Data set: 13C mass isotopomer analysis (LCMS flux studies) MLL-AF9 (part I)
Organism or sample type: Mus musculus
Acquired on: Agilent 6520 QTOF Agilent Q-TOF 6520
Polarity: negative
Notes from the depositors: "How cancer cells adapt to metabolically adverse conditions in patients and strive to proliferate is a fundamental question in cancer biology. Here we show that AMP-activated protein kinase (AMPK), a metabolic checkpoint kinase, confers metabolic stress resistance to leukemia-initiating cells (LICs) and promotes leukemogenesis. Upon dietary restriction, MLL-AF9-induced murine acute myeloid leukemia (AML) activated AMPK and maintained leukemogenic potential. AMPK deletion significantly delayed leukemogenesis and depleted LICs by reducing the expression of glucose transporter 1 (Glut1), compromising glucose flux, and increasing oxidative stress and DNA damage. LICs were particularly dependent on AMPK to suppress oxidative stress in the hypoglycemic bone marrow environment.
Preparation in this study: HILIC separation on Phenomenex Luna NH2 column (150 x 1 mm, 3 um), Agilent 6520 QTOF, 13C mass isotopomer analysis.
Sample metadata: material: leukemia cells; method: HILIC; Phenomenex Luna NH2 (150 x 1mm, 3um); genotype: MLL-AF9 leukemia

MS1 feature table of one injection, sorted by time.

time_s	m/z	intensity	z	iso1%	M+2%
157	798.509	2.2e3	-	-	-
157	675.409	1.9e3	-	-	-
157	130.992	1.7e3	-	-	-
157	833.553	1.5e3	-	-	-
157	403.194	1.4e3	-	-	-
157	702.464	1.4e3	-	-	-
158	649.390	4.7e3	1	39	-
158	509.215	4.4e3	-	-	-
158	583.267	3.5e3	-	-	-
158	787.525	2.3e3	-	-	-
158	856.537	1.3e3	-	-	-
158	677.420	1.2e3	-	-	-
159	684.436	4.7e3	-	-	-
159	383.141	2.1e3	-	-	-
159	689.440	1.4e3	-	-	-
159	849.453	1.4e3	-	-	-
160	765.471	5.7e3	1	53	-
160	708.475	3.3e3	-	-	-
160	472.345	1.4e3	-	-	-
160	272.093	1.4e3	-	-	-
161	271.095	3.7e3	-	-	-
161	406.260	3.6e3	1	31	-
161	494.321	1.7e3	-	-	-
161	774.493	1.6e3	-	-	-
161	715.457	1.4e3	1	64	-
161	435.304	1.4e3	-	-	-
161	838.544	1.3e3	-	-	-
162	528.305	2.9e3	-	-	-
162	369.126	1.9e3	-	-	-
162	860.578	1.5e3	1	59	-
162	303.072	1.3e3	-	-	-
162	271.148	1.3e3	-	-	-
163	703.457	6.3e3	1	49	-
163	834.578	5.4e3	-	-	-
163	526.291	4.5e3	1	33	-
163	390.271	4.3e3	-	-	-
163	734.497	4.3e3	-	-	-
163	304.063	2.5e3	-	-	-
163	741.471	2.5e3	1	62	-
163	445.127	2.1e3	-	-	-
